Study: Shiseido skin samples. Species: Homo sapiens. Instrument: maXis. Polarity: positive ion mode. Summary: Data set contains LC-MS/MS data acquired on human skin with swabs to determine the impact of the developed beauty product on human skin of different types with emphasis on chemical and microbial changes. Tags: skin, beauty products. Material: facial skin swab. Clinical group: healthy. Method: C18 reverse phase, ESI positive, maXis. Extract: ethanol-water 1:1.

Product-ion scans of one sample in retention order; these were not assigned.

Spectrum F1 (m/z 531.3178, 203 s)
abundant [over 20%]:
89.0609, 133.0858, 177.1122, 494.2708
less abundant [5 to 20%]:
101.0607, 239.1485, 283.1732, 327.2011, 494.7675, 510.2355

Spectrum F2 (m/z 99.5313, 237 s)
abundant [over 20%]:
79.0178, 88.0229, 91.0294, 97.0291
less abundant [5 to 20%]:
80.9945, 84.0712, 96.0090
low abundance [up to 5%]:
81.9252

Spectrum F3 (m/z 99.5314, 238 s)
abundant [over 20%]:
78.9969, 97.0312
less abundant [5 to 20%]:
92.9249

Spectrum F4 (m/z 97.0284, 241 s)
abundant [over 20%]:
78.9963

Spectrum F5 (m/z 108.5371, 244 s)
abundant [over 20%]:
89.9676, 95.0307, 97.0286, 100.0338
less abundant [5 to 20%]:
92.0035

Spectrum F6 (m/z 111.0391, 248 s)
abundant [over 20%]:
77.9991, 79.0171, 87.0034, 88.0221, 96.0105, 97.0334, 100.0346

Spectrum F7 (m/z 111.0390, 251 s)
abundant [over 20%]:
87.0117, 88.0234, 97.0276
less abundant [5 to 20%]:
96.0132, 100.0306, 101.0284, 102.0293, 107.1056, 108.0199, 109.0368

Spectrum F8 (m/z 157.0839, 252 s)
abundant [over 20%]:
133.9780, 142.9839, 157.0815
less abundant [5 to 20%]:
106.9642, 115.9947, 121.0360, 124.9723, 138.9948, 139.0083, 152.9568

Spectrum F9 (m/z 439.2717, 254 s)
abundant [over 20%]:
89.0604, 173.1019, 271.9174, 292.9012, 350.4071, 394.8949, 404.2393, 411.0073, 428.8596, 437.2442

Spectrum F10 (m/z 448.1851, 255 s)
abundant [over 20%]:
448.1864
less abundant [5 to 20%]:
103.0782, 234.0040, 262.9229, 350.0154, 377.3650, 414.8333, 439.1889, 445.7612, 446.2616

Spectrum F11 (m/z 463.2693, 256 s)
abundant [over 20%]:
103.0756, 428.8557, 446.8600, 463.2708
less abundant [5 to 20%]:
89.0608, 242.9125, 332.8615, 350.8750, 403.2182, 461.2507

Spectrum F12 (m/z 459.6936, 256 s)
abundant [over 20%]:
89.0579, 103.0761, 133.0850, 193.0613, 214.9833, 341.8777, 354.8538, 370.1159, 396.3188, 434.2426
